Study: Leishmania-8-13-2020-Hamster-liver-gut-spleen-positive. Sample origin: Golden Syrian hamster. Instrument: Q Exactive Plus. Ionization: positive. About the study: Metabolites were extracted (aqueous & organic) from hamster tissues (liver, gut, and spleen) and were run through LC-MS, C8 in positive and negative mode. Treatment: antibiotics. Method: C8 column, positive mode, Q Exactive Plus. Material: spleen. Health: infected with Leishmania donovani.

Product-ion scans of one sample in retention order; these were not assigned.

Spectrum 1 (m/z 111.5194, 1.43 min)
MZ,INTENSITY
77.0133,4.11
84.0812,5.09
88.0047,100.00
89.0022,58.79
97.0099,63.82
98.0076,40.14
100.0114,12.92

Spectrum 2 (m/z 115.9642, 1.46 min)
MZ,INTENSITY
70.0657,100.00
74.9381,13.75
92.9485,7.29
93.0370,4.24

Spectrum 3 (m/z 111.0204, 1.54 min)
MZ,INTENSITY
88.0047,100.00
97.0099,62.74
100.0114,4.59
106.0151,4.51

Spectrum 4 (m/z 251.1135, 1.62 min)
MZ,INTENSITY
69.0705,10.37
79.0548,4.16
97.0651,7.40
137.0458,100.00
166.9456,4.04
251.1127,55.22

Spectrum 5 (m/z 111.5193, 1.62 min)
MZ,INTENSITY
77.0134,4.51
84.0813,4.38
88.0047,100.00
89.0021,58.35
97.0099,63.96
98.0075,38.62
100.0114,12.04
106.0151,5.24

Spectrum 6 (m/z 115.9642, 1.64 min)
MZ,INTENSITY
70.0657,100.00
74.9381,14.43
92.9485,8.93
93.0370,4.09
115.9641,4.47

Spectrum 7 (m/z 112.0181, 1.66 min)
MZ,INTENSITY
84.0812,8.12
88.0046,5.72
89.0022,100.00
94.0654,4.00
95.0607,4.99
97.0098,4.99
98.0075,72.75
100.0114,7.90
107.0127,5.28

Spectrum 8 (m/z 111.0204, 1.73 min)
MZ,INTENSITY
88.0047,100.00
97.0098,69.38
106.0150,5.25

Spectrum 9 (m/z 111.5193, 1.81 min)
MZ,INTENSITY
77.0133,4.39
83.0609,4.58
84.0812,4.46
88.0047,100.00
89.0022,62.06
97.0099,70.56
98.0075,39.50
100.0114,12.34
106.0151,4.49

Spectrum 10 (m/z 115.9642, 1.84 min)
MZ,INTENSITY
70.0657,100.00
74.9381,17.72
92.9485,10.69
93.0370,6.49
115.9643,5.66

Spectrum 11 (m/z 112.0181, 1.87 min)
MZ,INTENSITY
84.0812,8.00
88.0047,6.92
89.0022,100.00
98.0076,75.59
100.0113,6.76
107.0127,5.19

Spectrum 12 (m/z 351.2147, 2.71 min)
MZ,INTENSITY
55.0186,16.37
55.0550,14.78
67.0549,19.19
69.0706,13.39
71.0498,31.49
71.0861,15.47
79.0549,13.65
81.0340,7.79
81.0704,18.13
83.0496,6.74
91.0547,16.48
93.0703,17.68
95.0496,8.75
95.0858,8.22
99.0808,6.20
105.0702,13.27
107.0494,10.98
107.0858,10.70
113.0600,18.18
117.0700,12.68
119.0854,7.16
121.0645,7.11
125.0963,11.02
129.0702,7.61
131.0853,9.23
133.0653,7.76
133.1012,5.77
135.0805,7.97
143.0856,6.25
145.1011,9.61
171.1165,5.73
235.1322,7.21
297.1845,5.65
315.1956,13.00
333.2061,21.68
351.2145,100.00

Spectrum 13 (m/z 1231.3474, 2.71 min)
MZ,INTENSITY
110.0714,5.68
467.0941,6.56
468.1021,17.75
470.1181,4.02
481.1104,9.02
482.1180,35.11
483.1256,17.88
495.1267,7.13
496.1342,17.80
497.1415,61.62
498.1489,98.44
501.1361,5.79
510.1515,5.96
511.1567,46.83
524.1272,11.36
535.1607,4.38
537.1364,15.03
541.1316,7.08
542.1391,29.25
555.1465,15.44
556.1540,39.94
557.1617,15.95
560.1489,7.64
569.1625,4.53
570.1697,22.25
571.1773,17.04
597.1570,4.89
600.1443,7.70
615.1667,100.00
616.1741,13.93
1213.3359,7.31
1231.3452,71.48

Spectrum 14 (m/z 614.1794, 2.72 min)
MZ,INTENSITY
466.1072,3.76
480.1221,4.24
481.1308,14.04
495.1465,37.82
496.1544,58.25
555.1674,77.20
614.1803,100.00

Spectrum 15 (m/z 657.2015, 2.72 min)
MZ,INTENSITY
61.9071,4.38
483.1262,10.23
497.1419,27.22
498.1496,50.54
557.1628,70.26
616.1758,100.00

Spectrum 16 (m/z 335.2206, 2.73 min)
MZ,INTENSITY
55.0186,18.71
55.0550,25.98
67.0548,73.05
69.0705,32.67
71.0497,25.83
79.0547,54.93
81.0340,33.20
81.0703,60.40
83.0496,20.67
91.0546,70.26
93.0703,45.73
95.0496,36.74
95.0859,45.75
105.0701,65.04
107.0494,65.14
107.0856,22.19
109.0653,17.33
117.0700,41.28
119.0856,56.79
121.0648,27.51
129.0700,19.42
131.0855,35.18
133.0648,23.43
133.1015,27.88
143.0856,33.57
145.0645,18.21
145.1008,22.42
147.0805,24.83
151.1116,77.15
161.0962,38.94
189.1277,17.53
199.1117,23.84
217.1219,22.83
299.1997,38.43
317.2104,71.88
335.2197,100.00

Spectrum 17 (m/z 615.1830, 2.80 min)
MZ,INTENSITY
467.1109,2.61
481.1281,4.21
482.1334,8.92
495.1479,3.78
496.1505,29.17
497.1570,41.87
498.1505,6.29
555.1661,5.30
556.1702,64.65
557.1619,6.66
615.1833,100.00

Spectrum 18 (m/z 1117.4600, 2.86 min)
MZ,INTENSITY
483.1259,4.87
497.1419,10.68
498.1494,43.24
557.1625,40.87
616.1753,100.00

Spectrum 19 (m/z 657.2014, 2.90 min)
MZ,INTENSITY
61.9071,4.31
483.1266,10.48
497.1422,28.32
498.1501,49.22
557.1633,71.14
616.1763,100.00

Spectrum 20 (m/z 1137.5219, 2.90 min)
MZ,INTENSITY
86.0968,12.94
104.1072,4.23
483.1263,5.88
497.1421,12.85
498.1494,65.87
499.1523,4.95
557.1625,57.91
558.1655,4.17
616.1754,100.00
617.1780,6.62
618.1809,5.23
1137.5236,45.87

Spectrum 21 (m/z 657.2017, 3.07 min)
MZ,INTENSITY
61.9070,4.39
86.0968,4.35
483.1262,11.19
497.1420,25.54
498.1496,49.46
557.1627,70.02
616.1757,100.00

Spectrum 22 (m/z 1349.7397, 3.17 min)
MZ,INTENSITY
483.1260,5.51
497.1421,12.95
498.1494,67.58
557.1625,57.67
616.1754,100.00
657.2020,4.09
1349.7421,71.34

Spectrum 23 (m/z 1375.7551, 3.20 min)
MZ,INTENSITY
483.1263,5.58
497.1420,12.51
498.1494,66.60
499.1524,4.33
557.1626,58.98
616.1754,100.00
617.1784,6.39
657.2028,4.62
1375.7571,71.83

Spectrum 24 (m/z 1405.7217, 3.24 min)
MZ,INTENSITY
483.1260,6.45
497.1421,13.68
498.1493,74.22
499.1519,6.94
557.1624,62.06
558.1650,5.42
616.1753,100.00
617.1779,9.08
618.1807,4.62
657.2023,4.32
1405.7279,83.11

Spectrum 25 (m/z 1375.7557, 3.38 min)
MZ,INTENSITY
152.8640,4.02
483.1260,5.67
497.1418,12.93
498.1493,66.46
499.1521,5.53
557.1624,58.98
558.1650,5.11
616.1753,100.00
617.1782,8.67
657.2017,5.29
1375.7552,77.64

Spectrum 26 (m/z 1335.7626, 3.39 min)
MZ,INTENSITY
184.0733,7.20
483.1246,6.99
484.1301,5.95
497.1417,13.15
498.1487,82.13
499.1523,51.90
557.1623,60.30
558.1650,48.80
616.1752,100.00
617.1782,90.87
657.2021,4.56
658.2059,4.89

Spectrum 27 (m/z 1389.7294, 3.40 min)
MZ,INTENSITY
483.1257,5.70
497.1417,13.20
498.1491,70.41
499.1518,9.59
557.1624,62.84
558.1652,8.89
616.1752,100.00
617.1780,14.03
618.1797,6.23
657.2018,4.97
1389.7399,89.65

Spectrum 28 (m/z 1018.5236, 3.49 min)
MZ,INTENSITY
483.1265,4.95
497.1420,11.74
498.1497,41.31
557.1628,42.77
616.1758,100.00
657.2026,4.06

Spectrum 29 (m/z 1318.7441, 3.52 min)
MZ,INTENSITY
483.1264,4.28
497.1418,11.16
498.1495,64.70
557.1626,57.86
616.1755,100.00
657.2023,4.68
799.2410,26.37
1318.7452,44.26

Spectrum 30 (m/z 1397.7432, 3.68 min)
MZ,INTENSITY
483.1260,7.76
484.1299,5.48
497.1421,16.54
498.1490,82.23
499.1526,49.12
557.1626,60.35
558.1655,49.90
616.1756,100.00
617.1785,82.86
657.2017,5.33
658.2050,4.68

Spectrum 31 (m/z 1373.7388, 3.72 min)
MZ,INTENSITY
483.1258,6.12
497.1422,14.15
498.1495,70.95
557.1625,60.55
616.1755,100.00
657.2025,5.65
1373.7415,75.63

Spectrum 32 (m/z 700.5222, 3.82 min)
MZ,INTENSITY
55.0550,19.93
56.0503,7.03
57.0342,10.44
57.0705,22.83
67.0549,50.59
69.0340,7.95
69.0704,25.66
71.0860,13.31
79.0549,21.97
81.0704,45.63
82.0656,8.98
83.0860,20.84
84.0813,6.59
85.1017,7.35
86.0970,28.54
91.0547,11.44
93.0704,17.49
95.0859,35.72
97.0649,7.42
97.1015,10.29
105.0704,6.84
107.0857,8.84
109.1017,13.23
110.0716,6.71
121.1012,9.55
125.0001,7.04
184.0733,65.38
264.2685,55.22
266.2855,8.44
311.2575,15.22
313.2729,20.06
337.2734,100.00
364.2623,29.96
388.2599,6.65
520.5075,11.72
700.5197,63.72

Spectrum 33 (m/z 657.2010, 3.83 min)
MZ,INTENSITY
483.1261,9.06
497.1419,27.17
498.1499,50.00
557.1631,73.00
616.1761,100.00

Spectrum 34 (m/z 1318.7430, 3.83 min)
MZ,INTENSITY
483.1264,5.93
497.1424,11.96
498.1495,68.36
557.1625,59.18
616.1755,100.00
657.2029,4.92
799.2414,30.00
1318.7452,48.66

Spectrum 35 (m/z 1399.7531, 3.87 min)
MZ,INTENSITY
483.1264,5.55
497.1419,12.82
498.1493,64.84
499.1525,19.81
500.1562,5.69
557.1626,54.98
558.1656,14.51
559.1681,6.20
616.1757,88.96
617.1785,25.93
618.1817,11.87
657.2025,4.82
1399.7545,100.00

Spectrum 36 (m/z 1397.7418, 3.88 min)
MZ,INTENSITY
483.1259,7.39
497.1422,15.58
498.1494,78.47
557.1624,65.28
616.1752,100.00
657.2021,4.66
1397.7416,77.64

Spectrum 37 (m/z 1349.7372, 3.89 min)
MZ,INTENSITY
149.9732,4.76
483.1272,5.14
497.1421,13.94
498.1494,68.55
499.1531,4.68
557.1626,58.06
616.1757,100.00
617.1792,7.71
657.2004,4.42
1349.7406,84.57

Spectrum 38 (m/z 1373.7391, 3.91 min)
MZ,INTENSITY
483.1261,6.39
497.1419,17.05
498.1495,83.84
557.1626,64.60
616.1755,100.00
657.2035,6.68
1373.7415,82.23

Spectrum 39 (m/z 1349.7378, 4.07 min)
MZ,INTENSITY
149.9730,4.67
483.1261,6.48
497.1420,12.49
498.1493,71.19
557.1624,62.21
616.1755,100.00
617.1770,6.40
657.2013,5.80
1349.7399,82.28

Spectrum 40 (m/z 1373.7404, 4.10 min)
MZ,INTENSITY
483.1266,6.08
497.1426,14.16
498.1495,70.02
557.1625,62.84
616.1755,100.00
657.2014,5.51
1373.7421,78.66
